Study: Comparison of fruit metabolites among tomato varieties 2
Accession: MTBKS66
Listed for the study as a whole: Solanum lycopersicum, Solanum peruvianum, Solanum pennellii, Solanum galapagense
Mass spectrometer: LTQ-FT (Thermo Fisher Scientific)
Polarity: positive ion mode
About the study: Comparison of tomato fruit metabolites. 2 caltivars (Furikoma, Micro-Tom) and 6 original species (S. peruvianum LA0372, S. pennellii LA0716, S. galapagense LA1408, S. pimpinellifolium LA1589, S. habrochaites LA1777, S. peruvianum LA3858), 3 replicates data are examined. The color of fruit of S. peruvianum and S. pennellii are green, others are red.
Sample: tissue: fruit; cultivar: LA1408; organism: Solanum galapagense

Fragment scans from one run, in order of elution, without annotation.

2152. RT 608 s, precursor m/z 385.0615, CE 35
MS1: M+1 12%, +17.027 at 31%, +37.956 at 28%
193.019(999)
175.024(408)
129.103(130)
157.000(74)
139.105(70)
147.115(69)

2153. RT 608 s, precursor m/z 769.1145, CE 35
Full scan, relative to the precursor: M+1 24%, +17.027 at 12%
694.822(999)

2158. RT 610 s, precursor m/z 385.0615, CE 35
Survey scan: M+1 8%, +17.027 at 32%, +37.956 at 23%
192.943(999)
175.077(507)
129.058(121)
139.105(98)
147.121(68)
156.948(65)

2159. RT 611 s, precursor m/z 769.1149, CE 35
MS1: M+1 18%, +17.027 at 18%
468.381(999)

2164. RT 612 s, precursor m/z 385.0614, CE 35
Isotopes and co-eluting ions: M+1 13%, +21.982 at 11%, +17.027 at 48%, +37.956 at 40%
193.037(999)
175.040(422)
129.074(322)
139.125(123)
367.014(100)
157.130(56)
340.888(34)
338.865(27)

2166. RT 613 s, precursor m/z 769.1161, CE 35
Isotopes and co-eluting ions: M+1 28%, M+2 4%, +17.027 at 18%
261.990(999)

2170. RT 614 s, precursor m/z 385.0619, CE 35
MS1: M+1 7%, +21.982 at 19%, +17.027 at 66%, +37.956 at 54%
192.941(999)
174.990(463)
129.009(386)
367.122(163)
147.014(98)
156.870(73)
294.947(49)
323.230(43)
316.082(41)
350.298(38)
112.918(33)
313.038(30)
179.987(26)

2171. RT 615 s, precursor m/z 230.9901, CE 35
213.147(999)
147.178(230)
148.179(159)
185.136(138)
188.790(127)
195.247(103)
183.005(95)
157.197(89)
201.792(89)
129.067(79)
116.107(78)
72.023(57)
124.121(43)
126.164(36)
203.237(33)

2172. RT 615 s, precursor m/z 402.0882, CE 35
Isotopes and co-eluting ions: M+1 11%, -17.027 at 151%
356.348(999)
228.070(865)
298.017(506)
284.088(446)
295.843(389)
241.083(377)
283.343(345)
292.321(340)
297.212(279)
370.148(261)
355.696(249)
359.089(246)
385.288(242)
213.190(155)
392.459(132)
240.255(109)

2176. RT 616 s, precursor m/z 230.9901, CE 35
185.159(999)
213.195(653)
187.165(605)
148.178(582)
147.007(555)
155.127(536)
110.125(519)
142.984(505)
202.090(420)
214.236(381)
134.998(249)
129.028(243)
86.060(236)
157.062(230)
182.098(206)
169.007(164)
145.095(133)
189.040(128)
132.139(118)

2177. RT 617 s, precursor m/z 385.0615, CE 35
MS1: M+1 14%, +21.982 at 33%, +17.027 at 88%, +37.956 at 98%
192.995(999)
175.037(537)
367.178(382)
139.122(151)
344.008(116)
128.947(95)
156.857(93)
349.135(91)
325.026(88)
146.917(81)
340.180(80)
341.218(72)
346.991(60)
368.038(60)
366.038(49)
320.830(40)
315.941(38)
279.071(38)
188.087(35)
254.258(32)
323.279(30)
214.920(28)

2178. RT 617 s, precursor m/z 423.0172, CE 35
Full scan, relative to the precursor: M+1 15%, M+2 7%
404.970(999)
317.004(86)
327.049(79)
360.887(72)
249.159(71)
387.224(57)
354.861(51)
230.833(38)
386.356(38)
300.948(32)
289.169(22)
358.690(22)

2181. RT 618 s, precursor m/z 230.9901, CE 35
184.997(999)
186.964(508)
213.247(441)
214.274(371)
143.125(307)
114.088(168)
170.826(161)
110.083(111)
202.170(110)
209.925(93)
142.044(92)
203.145(72)
198.235(60)
145.147(46)
198.970(42)

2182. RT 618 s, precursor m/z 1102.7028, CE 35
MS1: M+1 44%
666.348(999)
665.340(790)
1084.578(552)
1044.337(306)
648.396(218)
486.328(199)
647.241(186)
608.185(179)
485.223(158)
892.393(153)
971.381(111)
607.160(108)
893.412(66)
989.397(61)
505.149(58)
860.404(54)
504.193(51)
339.230(48)
391.387(46)
874.580(45)
372.165(44)
746.328(42)

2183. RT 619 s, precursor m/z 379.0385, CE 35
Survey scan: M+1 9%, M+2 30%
310.948(999)
310.059(388)

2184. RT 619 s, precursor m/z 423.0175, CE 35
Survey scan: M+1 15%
405.019(999)
327.113(112)
361.035(63)
343.158(41)
249.274(41)
333.259(33)
316.985(32)
318.963(27)
387.149(22)

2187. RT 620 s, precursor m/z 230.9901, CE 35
185.149(999)
213.195(842)
187.144(218)
147.121(216)
167.116(205)
199.068(184)
132.163(164)
143.107(136)
168.098(128)
161.207(109)
173.201(102)
159.161(46)
156.921(44)
190.236(36)
171.040(32)
202.098(25)
148.035(25)

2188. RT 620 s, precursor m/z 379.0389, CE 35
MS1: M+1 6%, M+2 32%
310.958(999)
309.953(299)

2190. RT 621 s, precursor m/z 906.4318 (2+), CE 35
377.763(999)
810.250(475)

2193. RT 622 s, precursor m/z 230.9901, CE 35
185.171(999)
213.119(435)
147.050(330)
141.881(204)
187.102(186)
171.128(112)
148.177(99)
168.975(80)
104.138(75)
159.068(68)
189.227(65)
212.130(65)
107.086(60)
202.155(55)
124.104(51)
198.998(48)
179.062(48)
201.084(28)
145.136(26)
189.868(20)

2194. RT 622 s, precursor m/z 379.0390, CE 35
310.992(999)
309.953(295)

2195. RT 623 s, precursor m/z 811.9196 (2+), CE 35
737.470(999)
680.632(873)
736.864(700)
788.882(293)
738.076(263)
1166.480(245)
794.110(181)
723.173(177)
681.444(168)
1165.526(157)
667.060(130)
666.335(113)
1066.497(106)
789.509(104)
1223.510(101)
1164.647(94)
802.561(80)
1067.500(80)
724.019(74)
728.628(74)
1167.567(70)
996.532(61)

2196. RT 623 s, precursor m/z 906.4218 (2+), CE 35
714.680(999)
429.353(696)

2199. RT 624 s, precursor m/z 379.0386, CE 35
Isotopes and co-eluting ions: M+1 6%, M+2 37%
310.992(999)
310.004(315)

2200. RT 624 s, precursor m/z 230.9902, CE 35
212.933(999)
184.990(963)
143.166(468)
129.169(225)
147.127(170)
157.173(152)
187.083(118)
210.009(115)
110.128(109)
188.964(104)
190.044(101)
202.149(86)
148.144(82)
173.121(77)
146.052(69)
221.871(62)
125.149(56)
214.137(56)
169.040(53)
185.872(49)
203.063(48)
170.037(47)

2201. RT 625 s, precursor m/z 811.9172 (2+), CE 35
737.143(999)
680.894(486)
737.974(239)
680.200(198)
788.875(182)
723.484(165)
1166.507(139)
1165.537(110)
666.964(108)
666.189(78)
1223.519(76)
793.826(72)
794.583(70)
789.570(65)
1067.390(63)
1164.541(61)
1066.457(56)
728.064(47)
722.502(40)
802.602(35)
1167.601(34)
1222.641(31)

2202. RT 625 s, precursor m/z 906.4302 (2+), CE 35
837.980(999)
775.723(387)
585.408(133)
1074.432(119)

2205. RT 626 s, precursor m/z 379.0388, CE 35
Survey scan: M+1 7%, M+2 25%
310.964(999)
309.949(310)

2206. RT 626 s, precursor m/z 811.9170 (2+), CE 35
737.454(999)
680.700(406)
736.783(369)
789.017(220)
1166.563(133)
723.449(120)
1165.560(107)
679.964(95)
666.094(94)
794.025(91)
666.815(90)
681.377(84)
1223.599(66)
1164.512(57)
1066.427(53)
802.635(53)
1067.451(48)
728.424(47)
722.637(45)
1222.523(42)
738.433(39)
1167.672(38)

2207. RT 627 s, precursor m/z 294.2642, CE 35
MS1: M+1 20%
249.053(999)
173.106(27)

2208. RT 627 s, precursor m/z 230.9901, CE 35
213.203(999)
185.185(672)
147.148(648)
184.142(315)
212.270(278)
171.152(278)
189.996(275)
203.148(263)
143.065(210)
215.075(208)
70.039(207)
132.120(200)
129.106(193)
199.209(167)
125.158(160)
145.044(158)
214.214(155)
208.760(138)
131.032(117)
188.221(98)
109.028(88)
216.107(78)

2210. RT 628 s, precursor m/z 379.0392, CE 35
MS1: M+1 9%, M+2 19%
310.970(999)
310.078(384)

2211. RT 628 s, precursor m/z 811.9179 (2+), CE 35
737.323(999)
680.672(679)
736.679(341)
737.957(294)
788.968(270)
666.749(145)
1165.544(144)
1166.489(134)
723.506(116)
681.562(108)
793.875(106)
1067.468(84)
1066.478(75)
1223.572(72)
728.587(67)
722.658(67)
1164.521(65)
802.744(47)
1222.569(46)
794.526(45)
1065.486(40)
1167.758(37)

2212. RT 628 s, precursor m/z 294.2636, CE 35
249.066(999)
173.113(31)

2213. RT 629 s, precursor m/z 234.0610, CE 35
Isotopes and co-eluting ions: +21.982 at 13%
215.972(999)
192.909(459)
225.189(432)
217.008(249)
206.125(162)
198.126(125)
190.050(115)
188.077(99)
174.132(95)
162.102(86)
219.100(59)
131.069(58)
134.138(50)
150.105(50)
156.165(47)
179.041(41)
195.046(40)
184.999(37)
148.017(31)
108.127(30)
137.861(27)
169.146(26)

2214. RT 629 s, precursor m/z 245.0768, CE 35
113.122(999)
227.082(535)
116.067(522)
130.130(454)
170.008(391)
182.224(289)
228.227(176)
199.144(102)
142.062(89)
216.078(83)
134.115(53)
84.042(48)
217.138(39)
202.952(38)

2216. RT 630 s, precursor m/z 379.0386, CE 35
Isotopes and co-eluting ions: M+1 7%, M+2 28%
310.951(999)
309.997(286)

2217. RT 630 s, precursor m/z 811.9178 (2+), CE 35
737.505(999)
680.875(429)
736.755(363)
788.995(289)
680.131(187)
1166.514(182)
666.579(141)
794.233(114)
1165.535(113)
723.335(109)
1223.566(91)
728.553(56)
1066.465(54)
1164.453(48)
722.689(45)
1067.515(42)
802.727(41)
724.049(38)
1065.516(37)
1222.582(35)
667.303(29)
1221.526(24)

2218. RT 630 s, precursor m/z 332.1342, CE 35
314.155(999)
170.100(73)
152.066(65)
136.129(22)

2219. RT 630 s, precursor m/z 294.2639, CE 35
249.067(999)
173.089(21)

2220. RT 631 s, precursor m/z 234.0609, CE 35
216.078(999)
193.126(330)
206.220(248)
191.221(206)
217.119(173)
190.218(126)
189.226(114)
199.149(114)
188.236(97)
198.161(81)
114.060(72)
199.771(50)
138.150(49)
109.150(40)
126.129(34)
96.081(30)
128.055(30)
186.076(28)
73.050(28)
95.099(26)
225.128(23)
137.152(21)

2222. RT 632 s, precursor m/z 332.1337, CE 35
314.142(999)
170.128(91)
152.163(72)
136.159(22)

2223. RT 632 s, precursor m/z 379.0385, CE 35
310.950(999)
309.941(321)

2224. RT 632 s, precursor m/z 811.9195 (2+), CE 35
737.360(999)
680.923(476)
736.663(316)
680.188(279)
788.968(231)
738.006(199)
723.424(179)
1165.571(126)
1166.556(122)
794.064(121)
666.863(103)
1223.497(76)
666.151(66)
1066.391(60)
1067.396(54)
1164.709(49)
728.833(48)
802.486(45)
1222.532(41)
1167.502(38)
996.446(36)
1065.355(35)

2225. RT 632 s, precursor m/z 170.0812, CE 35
152.059(999)

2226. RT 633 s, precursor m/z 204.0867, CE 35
168.121(999)
186.159(628)
114.049(593)
163.043(391)
126.051(354)
138.133(226)
156.102(220)
96.068(188)
181.005(138)
172.076(131)
150.065(106)
176.068(32)
127.092(27)
195.051(21)
167.005(20)

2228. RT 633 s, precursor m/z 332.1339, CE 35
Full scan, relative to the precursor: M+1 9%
314.149(999)
170.136(88)
152.089(67)
108.091(27)

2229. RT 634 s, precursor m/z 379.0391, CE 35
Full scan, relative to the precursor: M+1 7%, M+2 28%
310.949(999)
309.990(316)

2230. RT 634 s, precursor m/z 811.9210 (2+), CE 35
737.172(999)
680.707(378)
737.954(211)
788.973(190)
1166.498(125)
723.276(122)
666.750(104)
681.380(99)
680.015(98)
1165.550(93)
794.430(64)
1223.420(61)
802.709(59)
728.501(57)
1164.534(50)
1066.433(49)
1067.471(42)
666.062(41)
793.712(41)
1167.455(39)
789.761(35)
1222.494(32)

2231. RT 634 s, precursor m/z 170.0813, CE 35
152.108(999)

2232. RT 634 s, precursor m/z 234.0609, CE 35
216.158(999)
193.094(365)
217.220(186)
198.024(168)
206.143(144)
190.040(123)
192.016(105)
156.198(102)
150.195(97)
186.237(90)
191.135(83)
182.088(83)
199.196(83)
130.048(79)
148.164(76)
205.027(72)
174.213(72)
144.134(63)
204.101(61)
86.014(49)
210.930(48)
189.160(45)

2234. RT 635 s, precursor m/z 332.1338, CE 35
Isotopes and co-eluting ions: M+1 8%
314.132(999)
170.170(81)
152.167(72)

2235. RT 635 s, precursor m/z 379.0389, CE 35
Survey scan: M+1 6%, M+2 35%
310.984(999)
309.994(291)

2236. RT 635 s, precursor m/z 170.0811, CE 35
152.111(999)

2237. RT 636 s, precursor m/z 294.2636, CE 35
249.047(999)
173.166(23)
276.106(23)

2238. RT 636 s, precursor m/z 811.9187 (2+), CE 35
737.515(999)
680.929(369)
736.799(330)
788.991(259)
680.165(249)
1166.515(139)
723.567(116)
1165.502(109)
794.069(96)
666.989(95)
666.167(93)
1223.639(77)
722.681(61)
728.624(59)
1066.538(58)
802.671(49)
1164.547(46)
1167.550(39)
1067.496(38)
1065.754(32)
308.210(31)
996.362(27)

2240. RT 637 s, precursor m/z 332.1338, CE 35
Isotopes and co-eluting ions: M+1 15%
314.139(999)
170.140(85)
152.096(67)
108.139(28)

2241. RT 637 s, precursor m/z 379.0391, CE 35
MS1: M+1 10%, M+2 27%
310.974(999)
309.950(330)

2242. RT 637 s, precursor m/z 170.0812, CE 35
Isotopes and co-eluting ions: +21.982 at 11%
152.056(999)

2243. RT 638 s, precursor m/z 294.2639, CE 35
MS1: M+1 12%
249.066(999)

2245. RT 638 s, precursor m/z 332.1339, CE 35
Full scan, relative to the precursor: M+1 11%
314.150(999)
170.203(87)
152.085(64)
108.141(22)
136.122(21)

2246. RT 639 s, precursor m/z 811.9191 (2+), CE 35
737.518(999)
736.829(463)
680.928(444)
789.019(295)
680.197(230)
1166.543(188)
794.284(132)
723.405(122)
1165.479(115)
667.134(98)
666.305(98)
722.760(78)
1223.484(71)
728.746(60)
1164.409(53)
1066.547(47)
1222.555(43)
738.451(43)
802.391(42)
1167.717(37)
1067.484(36)
724.173(33)

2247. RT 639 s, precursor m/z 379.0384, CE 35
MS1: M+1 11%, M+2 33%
310.954(999)
310.055(406)
